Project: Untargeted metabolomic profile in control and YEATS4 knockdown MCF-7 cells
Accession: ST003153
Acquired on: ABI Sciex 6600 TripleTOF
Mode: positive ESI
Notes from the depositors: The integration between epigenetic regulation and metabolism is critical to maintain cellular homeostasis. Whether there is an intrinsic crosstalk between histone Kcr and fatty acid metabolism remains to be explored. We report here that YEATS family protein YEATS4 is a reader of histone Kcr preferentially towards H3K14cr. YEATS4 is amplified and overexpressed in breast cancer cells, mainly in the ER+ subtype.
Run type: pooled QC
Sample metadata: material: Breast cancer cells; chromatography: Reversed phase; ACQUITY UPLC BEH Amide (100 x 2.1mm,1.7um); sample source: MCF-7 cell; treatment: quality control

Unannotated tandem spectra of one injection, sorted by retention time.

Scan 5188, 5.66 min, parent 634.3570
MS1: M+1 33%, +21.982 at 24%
mz <- c(634.353)
rel_int <- c(100)

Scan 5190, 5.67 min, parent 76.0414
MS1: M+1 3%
mz <- c(42.009, 43.009, 43.959, 45.038, 47.013, 49.979, 50.897, 53.903, 54.011, 56.545, 57.070, 57.340, 58.068, 58.423, 58.611, 59.012, 59.587, 59.900, 60.059, 60.172, 60.514, 60.750)
rel_int <- c(67, 100, 29, 29, 100, 29, 29, 29, 33, 29, 29, 29, 67, 29, 29, 33, 29, 29, 29, 29, 29, 29)

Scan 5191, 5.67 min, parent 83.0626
mz <- c(40.062, 40.954, 42.035, 43.029, 49.076, 52.896, 54.037, 54.938, 55.913, 56.054, 56.934, 57.956, 59.089, 59.900, 60.070, 63.062, 66.036, 67.932, 73.059, 75.110, 76.909, 83.063)
rel_int <- c(3, 3, 100, 3, 3, 3, 3, 3, 3, 9, 3, 3, 3, 3, 3, 3, 6, 3, 3, 3, 3, 6)

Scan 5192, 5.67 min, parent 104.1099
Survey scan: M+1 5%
mz <- c(41.002, 42.035, 43.020, 44.050, 44.928, 45.034, 48.026, 49.955, 53.001, 56.051, 57.035, 57.892, 58.065, 59.073, 59.902, 60.083, 61.062, 62.982, 66.974, 67.886, 88.077, 104.109)
rel_int <- c(2, 2, 2, 50, 2, 33, 2, 2, 2, 5, 2, 2, 57, 9, 2, 100, 2, 2, 2, 2, 2, 14)

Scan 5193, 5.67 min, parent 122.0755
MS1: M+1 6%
mz <- c(42.034, 52.020, 54.034, 80.051, 81.045)
rel_int <- c(100, 2, 26, 3, 27)

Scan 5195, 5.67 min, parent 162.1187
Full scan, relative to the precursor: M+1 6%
mz <- c(41.040, 43.019, 44.050, 45.059, 57.035, 58.066, 59.075, 60.083, 85.030, 102.094, 103.041, 162.119)
rel_int <- c(4, 87, 7, 4, 26, 17, 14, 100, 97, 53, 79, 14)

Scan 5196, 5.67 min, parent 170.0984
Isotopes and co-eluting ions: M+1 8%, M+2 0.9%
mz <- c(56.050, 60.082, 68.051, 81.046, 82.067, 83.062, 85.030, 93.049, 95.063, 96.071, 97.078, 102.094, 103.042, 107.061, 109.079, 124.090, 125.071)
rel_int <- c(9, 3, 11, 7, 2, 49, 4, 2, 4, 31, 11, 4, 3, 2, 16, 100, 4)

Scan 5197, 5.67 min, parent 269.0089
mz <- c(83.062, 96.071, 104.995, 124.090, 128.959)
rel_int <- c(3, 3, 100, 9, 2)

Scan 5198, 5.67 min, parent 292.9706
mz <- c(84.965, 104.992, 120.007, 128.957)
rel_int <- c(3, 7, 3, 100)

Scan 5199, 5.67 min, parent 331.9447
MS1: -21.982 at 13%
mz <- c(128.956, 234.925)
rel_int <- c(100, 3)

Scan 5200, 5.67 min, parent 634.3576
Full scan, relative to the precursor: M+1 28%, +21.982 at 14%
mz <- c(128.956, 634.356)
rel_int <- c(1, 100)

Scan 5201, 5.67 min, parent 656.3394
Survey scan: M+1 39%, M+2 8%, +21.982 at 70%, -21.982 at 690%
mz <- c(634.353, 639.321, 656.341)
rel_int <- c(66, 2, 100)

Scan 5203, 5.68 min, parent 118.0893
mz <- c(40.067, 41.037, 42.036, 43.985, 45.035, 45.922, 46.981, 49.990, 51.927, 54.004, 55.058, 55.967, 57.060, 58.067, 58.902, 59.075, 59.913, 64.944, 65.962, 72.083, 84.927, 98.937)
rel_int <- c(3, 3, 3, 3, 6, 3, 3, 3, 3, 3, 6, 3, 6, 100, 3, 22, 3, 3, 3, 13, 3, 3)

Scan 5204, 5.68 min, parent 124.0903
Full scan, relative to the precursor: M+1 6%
mz <- c(42.034, 56.049, 83.062)
rel_int <- c(100, 2, 5)

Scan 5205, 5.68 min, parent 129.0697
mz <- c(56.050, 61.974, 66.035, 83.062, 84.966)
rel_int <- c(19, 9, 12, 100, 13)

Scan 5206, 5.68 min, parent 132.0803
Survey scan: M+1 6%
mz <- c(41.041, 43.031, 44.051, 56.050, 58.066, 68.051, 72.058, 83.062, 86.060, 90.058)
rel_int <- c(4, 24, 100, 2, 3, 27, 3, 13, 16, 5)

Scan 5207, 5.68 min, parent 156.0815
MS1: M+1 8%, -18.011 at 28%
mz <- c(56.050, 69.045, 82.056, 83.062, 93.047, 96.058, 97.066, 110.073, 138.068)
rel_int <- c(3, 7, 4, 19, 9, 100, 2, 28, 4)

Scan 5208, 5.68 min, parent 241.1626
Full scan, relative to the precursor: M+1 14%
mz <- c(54.984, 58.066, 62.986, 70.067, 77.893, 81.038, 82.053, 83.067, 84.082, 93.046, 96.058, 98.100, 98.978, 104.864, 110.073, 116.112, 116.992, 124.091, 128.112, 144.107, 168.109, 196.105)
rel_int <- c(9, 56, 4, 18, 4, 4, 4, 4, 22, 4, 26, 4, 100, 4, 22, 9, 4, 4, 22, 13, 9, 13)

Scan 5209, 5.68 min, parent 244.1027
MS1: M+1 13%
mz <- c(42.036, 44.052, 57.059, 70.069, 72.082, 90.094, 98.976, 107.087, 110.073, 111.078, 241.165)
rel_int <- c(3, 5, 3, 6, 100, 3, 3, 3, 3, 5, 8)

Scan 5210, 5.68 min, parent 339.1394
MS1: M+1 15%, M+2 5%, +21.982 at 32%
mz <- c(51.962, 54.004, 62.980, 70.066, 72.080, 120.006, 128.969, 155.079, 160.004, 161.068, 167.050, 176.987, 185.067, 195.079, 205.071, 208.099, 216.081, 252.107, 260.073, 282.120, 309.126, 339.138)
rel_int <- c(3, 3, 3, 3, 10, 10, 3, 3, 10, 3, 7, 3, 7, 10, 3, 3, 3, 17, 3, 14, 46, 100)

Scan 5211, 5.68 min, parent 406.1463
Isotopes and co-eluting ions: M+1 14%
mz <- c(120.015, 126.060, 128.956, 138.053, 144.937, 152.996, 196.966, 199.793, 203.062, 204.096, 217.979, 225.032, 226.075, 235.097, 244.090, 252.112, 262.028, 299.985, 305.094, 339.144, 388.129, 406.150)
rel_int <- c(4, 9, 22, 4, 13, 4, 4, 4, 9, 4, 13, 4, 9, 4, 4, 4, 4, 9, 9, 13, 22, 100)

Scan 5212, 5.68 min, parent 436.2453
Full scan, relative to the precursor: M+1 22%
mz <- c(86.098, 113.073, 120.083, 128.958, 130.956, 164.036, 165.108, 247.958, 259.167, 270.138, 272.150, 287.156, 304.196, 329.967, 333.199, 347.971, 354.101, 362.689, 401.206, 406.150, 419.214, 436.240)
rel_int <- c(8, 8, 23, 15, 8, 8, 8, 11, 8, 8, 11, 43, 8, 15, 8, 8, 8, 8, 8, 11, 11, 100)

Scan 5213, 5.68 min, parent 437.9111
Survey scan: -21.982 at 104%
mz <- c(83.957, 104.111, 128.955, 149.833, 164.037, 196.790, 205.770, 214.967, 234.929, 235.123, 243.166, 244.145, 250.096, 250.819, 250.948, 251.971, 287.950, 305.964, 329.964, 340.890, 402.378, 436.249)
rel_int <- c(7, 7, 99, 7, 7, 7, 7, 7, 27, 7, 7, 7, 7, 7, 7, 7, 37, 14, 20, 100, 14, 27)

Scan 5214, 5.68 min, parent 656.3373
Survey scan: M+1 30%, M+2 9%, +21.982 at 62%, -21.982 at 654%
mz <- c(120.006, 164.041, 234.144, 238.117, 295.842, 316.933, 340.257, 340.911, 354.085, 354.998, 378.168, 420.196, 437.909, 438.159, 464.408, 491.252, 504.166, 519.679, 625.729, 639.312, 654.316, 656.345)
rel_int <- c(2, 1, 1, 1, 1, 2, 1, 1, 1, 1, 1, 1, 1, 1, 2, 2, 2, 2, 2, 3, 2, 100)

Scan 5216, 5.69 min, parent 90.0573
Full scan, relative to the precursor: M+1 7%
mz <- c(42.035, 44.052, 45.001)
rel_int <- c(3, 100, 3)

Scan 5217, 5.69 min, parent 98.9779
mz <- c(41.028, 42.035, 43.031, 44.049, 49.924, 53.040, 54.037, 54.989, 56.965, 58.054, 60.000, 61.907, 62.965, 68.880, 71.952, 76.017, 80.065, 80.978, 82.066, 83.044, 84.900, 86.919)
rel_int <- c(41, 100, 27, 14, 12, 12, 12, 41, 27, 27, 12, 12, 14, 14, 27, 14, 12, 14, 14, 12, 12, 12)

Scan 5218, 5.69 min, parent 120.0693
mz <- c(43.020, 46.028, 56.050, 57.035, 58.066, 59.073, 60.081, 74.061, 102.093)
rel_int <- c(2, 3, 100, 18, 9, 8, 3, 25, 13)

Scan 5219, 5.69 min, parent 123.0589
mz <- c(40.020, 40.915, 41.029, 41.917, 42.035, 43.039, 53.041, 54.038, 55.037, 56.050, 57.034, 58.063, 59.076, 74.062, 77.040, 78.035, 80.050, 81.045, 82.050, 84.047, 96.059, 102.092)
rel_int <- c(2, 2, 12, 2, 100, 7, 2, 5, 5, 26, 5, 2, 5, 7, 5, 18, 15, 2, 5, 2, 2, 5)

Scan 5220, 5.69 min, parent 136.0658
mz <- c(40.018, 40.953, 41.961, 42.958, 46.048, 48.957, 51.986, 55.030, 65.016, 67.029, 68.981, 77.039, 78.034, 80.048, 82.047, 91.063, 92.028, 94.044, 109.014, 119.039, 121.092, 136.067)
rel_int <- c(5, 5, 5, 5, 5, 5, 5, 13, 26, 19, 13, 13, 19, 6, 6, 13, 26, 6, 19, 100, 6, 62)

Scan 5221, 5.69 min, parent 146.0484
mz <- c(43.031, 45.038, 46.029, 55.020, 58.069, 61.013, 62.933, 69.033, 72.083, 73.980, 82.061, 86.062, 87.046, 100.078, 105.946, 113.036, 114.026, 115.027, 118.080, 119.035, 119.938, 128.040)
rel_int <- c(10, 10, 19, 10, 19, 10, 10, 19, 39, 10, 10, 19, 29, 10, 10, 10, 19, 100, 10, 19, 10, 19)

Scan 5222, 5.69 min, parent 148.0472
mz <- c(46.996, 58.066, 62.982, 74.009, 88.024, 102.004, 120.017)
rel_int <- c(26, 2, 11, 100, 12, 9, 7)

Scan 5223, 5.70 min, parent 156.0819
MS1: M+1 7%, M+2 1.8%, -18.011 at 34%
mz <- c(42.035, 68.050, 69.047, 82.054, 83.062, 93.046, 96.059, 110.073, 138.071)
rel_int <- c(3, 2, 7, 6, 11, 7, 100, 25, 4)

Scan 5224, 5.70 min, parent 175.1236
mz <- c(60.057, 70.067, 96.058, 112.080, 116.073)
rel_int <- c(14, 100, 11, 2, 3)

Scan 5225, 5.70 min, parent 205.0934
mz <- c(40.047, 60.082, 62.984, 70.066, 82.994, 84.046, 85.034, 112.861, 118.993, 124.117, 125.110, 125.902, 127.905, 128.081, 130.087, 132.087, 134.102, 142.075, 146.073, 160.060, 187.085, 192.930)
rel_int <- c(21, 25, 50, 100, 21, 25, 50, 25, 25, 21, 21, 21, 21, 21, 25, 25, 21, 25, 25, 25, 25, 25)

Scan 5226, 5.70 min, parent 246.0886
mz <- c(62.983, 70.066, 120.007, 164.034, 182.072, 210.066, 228.072)
rel_int <- c(78, 35, 100, 82, 9, 6, 4)

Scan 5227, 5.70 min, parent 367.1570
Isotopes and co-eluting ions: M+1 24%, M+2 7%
mz <- c(70.066, 81.049, 120.007, 122.073, 128.955, 151.048, 164.030, 176.143, 182.072, 210.066, 228.076, 246.090)
rel_int <- c(3, 3, 3, 39, 11, 3, 4, 3, 13, 20, 100, 17)

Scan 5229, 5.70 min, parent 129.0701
mz <- c(56.051, 61.974, 66.036, 83.063, 84.967)
rel_int <- c(19, 4, 9, 100, 3)

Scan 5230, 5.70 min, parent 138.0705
mz <- c(42.038, 43.018, 56.052, 61.087, 61.975, 62.968, 65.005, 66.037, 69.047, 70.067, 72.076, 74.979, 76.099, 77.043, 82.060, 83.063, 84.068, 84.962, 94.054, 96.059, 99.039, 99.950)
rel_int <- c(6, 3, 9, 3, 6, 3, 3, 9, 6, 3, 3, 3, 3, 3, 3, 100, 3, 3, 3, 21, 3, 3)

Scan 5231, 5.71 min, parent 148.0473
mz <- c(44.980, 46.995, 62.984, 74.007, 88.024, 102.001, 120.012)
rel_int <- c(6, 34, 9, 100, 12, 12, 3)

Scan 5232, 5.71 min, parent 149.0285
mz <- c(41.949, 43.019, 44.983, 45.985, 46.996, 47.999, 57.037, 62.990, 65.039, 67.032, 74.007, 75.012, 80.030, 84.083, 85.030, 88.033, 89.026, 93.034, 102.008, 103.004, 120.018, 121.032)
rel_int <- c(5, 5, 5, 5, 27, 16, 5, 11, 32, 5, 100, 50, 5, 5, 5, 5, 11, 5, 5, 5, 5, 16)

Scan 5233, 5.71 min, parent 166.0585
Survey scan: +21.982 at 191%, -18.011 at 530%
mz <- c(41.038, 46.030, 56.050, 57.035, 58.065, 65.009, 67.037, 74.024, 75.032, 82.998, 84.053, 85.035, 102.060, 103.058, 106.069, 107.073, 112.010, 120.087, 149.027)
rel_int <- c(3, 5, 93, 5, 3, 6, 3, 100, 8, 3, 3, 3, 8, 6, 3, 3, 3, 6, 3)

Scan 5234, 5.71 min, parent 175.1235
mz <- c(60.057, 70.067, 112.077, 116.073)
rel_int <- c(6, 100, 2, 4)

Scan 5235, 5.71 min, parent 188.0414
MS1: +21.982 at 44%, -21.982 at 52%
mz <- c(44.051, 58.066, 60.059, 69.034, 70.067, 71.022, 71.919, 72.081, 83.072, 84.044, 88.966, 96.998, 98.065, 100.080, 101.025, 108.042, 111.054, 114.095, 118.071, 124.984, 125.989, 140.055)
rel_int <- c(9, 18, 18, 9, 100, 9, 9, 27, 9, 37, 9, 9, 9, 27, 9, 9, 9, 18, 9, 9, 9, 18)

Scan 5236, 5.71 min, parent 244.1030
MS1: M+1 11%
mz <- c(41.924, 44.036, 46.944, 47.070, 54.897, 56.054, 61.899, 70.067, 72.083, 81.070, 83.062, 84.044, 90.093, 101.066, 110.077, 111.079, 112.055, 116.076, 123.078, 128.954, 130.051, 226.132)
rel_int <- c(2, 2, 2, 2, 2, 2, 2, 18, 100, 5, 9, 12, 2, 2, 2, 2, 5, 7, 2, 2, 2, 5)

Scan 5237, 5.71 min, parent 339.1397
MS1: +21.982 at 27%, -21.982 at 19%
mz <- c(70.065, 72.083, 111.851, 120.004, 139.105, 155.045, 173.044, 181.056, 195.022, 216.087, 221.251, 224.107, 234.055, 249.865, 252.102, 256.972, 264.104, 266.269, 282.115, 309.125, 321.125, 339.135)
rel_int <- c(6, 11, 6, 6, 6, 11, 6, 6, 11, 6, 5, 5, 6, 6, 11, 6, 17, 6, 28, 44, 11, 100)

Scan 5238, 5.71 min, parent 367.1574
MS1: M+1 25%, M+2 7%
mz <- c(81.049, 122.073, 124.095, 128.958, 176.154, 182.071, 210.064, 213.130, 228.076, 246.089, 309.125, 339.135)
rel_int <- c(4, 36, 3, 11, 3, 8, 24, 3, 100, 33, 3, 4)

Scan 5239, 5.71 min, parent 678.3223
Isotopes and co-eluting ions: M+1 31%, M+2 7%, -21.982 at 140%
mz <- c(128.959, 160.062, 164.030, 176.117, 182.064, 187.045, 202.045, 210.062, 228.072, 246.094, 252.882, 292.900, 296.974, 297.320, 300.886, 301.066, 307.174, 354.953, 494.993, 497.942, 648.293, 678.319)
rel_int <- c(10, 3, 3, 3, 7, 3, 3, 3, 33, 7, 3, 3, 3, 3, 3, 3, 3, 7, 7, 7, 7, 100)

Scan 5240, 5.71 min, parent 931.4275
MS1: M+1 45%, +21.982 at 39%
mz <- c(64.894, 168.827, 194.118, 220.101, 297.270, 405.275, 439.124, 545.887, 546.521, 583.112, 597.271, 633.436, 634.363, 648.290, 663.445, 678.319, 678.787, 685.883, 708.792, 718.817, 745.826, 931.430)
rel_int <- c(2, 2, 2, 2, 3, 2, 2, 2, 2, 2, 2, 3, 2, 2, 2, 11, 2, 2, 2, 2, 2, 100)

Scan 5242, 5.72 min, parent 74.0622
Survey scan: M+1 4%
mz <- c(42.013, 43.018, 44.052, 45.010, 45.983, 49.962, 50.074, 51.909, 53.014, 54.002, 54.527, 55.435, 55.690, 56.052, 56.200, 56.646, 57.035, 57.207, 58.081, 58.587, 58.926, 59.039)
rel_int <- c(33, 29, 29, 29, 29, 29, 29, 29, 29, 67, 29, 29, 29, 29, 29, 29, 100, 29, 29, 29, 29, 29)

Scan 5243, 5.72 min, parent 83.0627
mz <- c(40.016, 41.912, 42.036, 43.045, 45.072, 53.041, 53.997, 56.050, 56.920, 66.036, 67.033, 80.998, 83.065)
rel_int <- c(7, 7, 100, 8, 7, 7, 8, 32, 7, 8, 7, 7, 16)

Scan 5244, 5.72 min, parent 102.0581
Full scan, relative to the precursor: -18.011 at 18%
mz <- c(41.045, 42.035, 43.054, 44.013, 44.973, 46.030, 49.978, 54.038, 54.977, 56.051, 56.923, 57.060, 58.066, 58.926, 59.075, 60.024, 61.028, 62.900, 63.941, 65.037, 67.885, 68.000)
rel_int <- c(16, 22, 16, 5, 5, 5, 5, 5, 5, 100, 5, 5, 69, 5, 16, 5, 5, 5, 5, 5, 5, 5)

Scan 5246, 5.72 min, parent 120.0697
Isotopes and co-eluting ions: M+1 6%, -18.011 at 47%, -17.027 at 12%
mz <- c(46.030, 56.051, 57.035, 58.066, 59.074, 74.062, 102.094)
rel_int <- c(2, 100, 20, 8, 4, 26, 8)

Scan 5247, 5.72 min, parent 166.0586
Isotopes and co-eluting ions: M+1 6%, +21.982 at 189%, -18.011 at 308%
mz <- c(46.029, 56.051, 57.035, 58.068, 61.011, 65.008, 74.024, 75.028, 84.046, 85.030, 102.056, 103.055, 120.086, 149.032)
rel_int <- c(9, 100, 4, 3, 3, 3, 75, 13, 4, 3, 9, 3, 8, 3)

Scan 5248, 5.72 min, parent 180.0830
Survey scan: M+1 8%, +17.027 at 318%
mz <- c(41.040, 43.018, 45.034, 46.058, 46.915, 49.066, 56.051, 56.966, 66.019, 69.055, 74.028, 75.032, 78.949, 80.950, 83.062, 93.055, 110.076, 115.104, 121.081, 134.063, 137.105, 147.047)
rel_int <- c(29, 29, 67, 29, 29, 29, 100, 67, 33, 67, 100, 33, 33, 33, 33, 67, 67, 33, 33, 33, 33, 33)

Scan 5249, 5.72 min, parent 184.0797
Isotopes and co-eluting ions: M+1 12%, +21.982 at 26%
mz <- c(45.034, 56.052, 58.067, 60.082, 71.075, 72.057, 80.976, 82.999, 86.099, 91.060, 95.064, 97.069, 98.987, 101.008, 104.111, 109.889, 110.076, 111.007, 113.149, 121.043, 125.002, 166.072)
rel_int <- c(13, 9, 9, 13, 37, 4, 9, 13, 100, 4, 9, 4, 50, 4, 9, 4, 4, 9, 4, 9, 93, 9)

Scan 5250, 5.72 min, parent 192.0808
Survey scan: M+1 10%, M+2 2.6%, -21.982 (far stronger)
mz <- c(41.020, 56.052, 59.075, 62.024, 62.962, 76.065, 77.038, 79.976, 82.067, 85.011, 85.867, 86.098, 98.989, 100.081, 102.100, 119.050, 122.127, 125.002, 128.067, 146.066, 147.056, 182.793)
rel_int <- c(43, 50, 50, 50, 50, 43, 43, 50, 50, 43, 43, 50, 50, 100, 100, 50, 43, 100, 43, 50, 100, 50)

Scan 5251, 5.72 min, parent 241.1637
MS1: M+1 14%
mz <- c(43.041, 54.984, 58.066, 67.053, 70.068, 84.082, 98.104, 98.978, 100.113, 116.899, 121.043, 122.970, 124.079, 127.898, 128.115, 144.105, 152.074, 168.108, 196.101, 213.163, 223.990, 241.163)
rel_int <- c(1, 1, 17, 1, 4, 17, 1, 38, 3, 1, 1, 1, 1, 1, 4, 3, 3, 4, 11, 3, 3, 100)

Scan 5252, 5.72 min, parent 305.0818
mz <- c(62.982, 93.050, 95.063, 98.979, 110.076, 112.090, 120.006, 122.073, 124.079, 150.058, 164.035, 191.050, 196.105, 202.061, 214.096, 226.106, 232.116, 241.156, 243.126, 244.116, 261.139, 270.096)
rel_int <- c(8, 3, 5, 10, 5, 8, 48, 3, 3, 8, 100, 5, 5, 8, 5, 10, 5, 8, 13, 5, 5, 8)

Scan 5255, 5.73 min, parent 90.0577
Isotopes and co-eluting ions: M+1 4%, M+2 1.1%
mz <- c(42.036, 43.020, 44.052, 44.999)
rel_int <- c(3, 3, 100, 7)

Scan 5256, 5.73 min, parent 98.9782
mz <- c(40.965, 42.035, 43.018, 46.009, 51.027, 54.038, 54.988, 55.961, 56.967, 59.065, 60.954, 64.929, 65.080, 65.883, 66.082, 67.936, 70.921, 71.077, 71.951, 80.109, 81.045, 82.065)
rel_int <- c(13, 100, 13, 11, 13, 13, 51, 11, 25, 11, 11, 11, 11, 11, 11, 11, 11, 11, 25, 13, 25, 25)

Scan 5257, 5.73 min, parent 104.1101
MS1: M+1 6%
mz <- c(41.041, 42.010, 43.017, 43.924, 44.051, 44.907, 45.035, 45.965, 49.980, 50.941, 56.049, 56.943, 57.895, 58.067, 58.897, 59.074, 59.910, 60.082, 61.018, 64.022, 71.070, 104.109)
rel_int <- c(2, 2, 2, 2, 42, 2, 40, 2, 2, 2, 2, 2, 2, 83, 2, 5, 2, 100, 2, 2, 2, 17)

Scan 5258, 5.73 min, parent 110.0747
mz <- c(40.013, 42.037, 43.041, 45.060, 48.990, 54.034, 56.053, 58.068, 60.082, 66.037, 66.916, 69.047, 70.072, 72.070, 73.023, 80.051, 81.048, 82.058, 83.063, 83.952, 84.934, 93.048)
rel_int <- c(29, 33, 29, 33, 29, 33, 100, 33, 100, 33, 29, 29, 29, 29, 29, 29, 67, 67, 100, 29, 29, 67)

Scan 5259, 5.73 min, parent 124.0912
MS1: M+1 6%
mz <- c(42.035, 56.054, 66.038, 68.051, 69.048, 79.026, 81.046, 82.058, 83.062, 95.059, 96.074, 97.080, 109.064, 124.090)
rel_int <- c(100, 5, 2, 4, 2, 2, 4, 2, 8, 4, 4, 4, 4, 4)
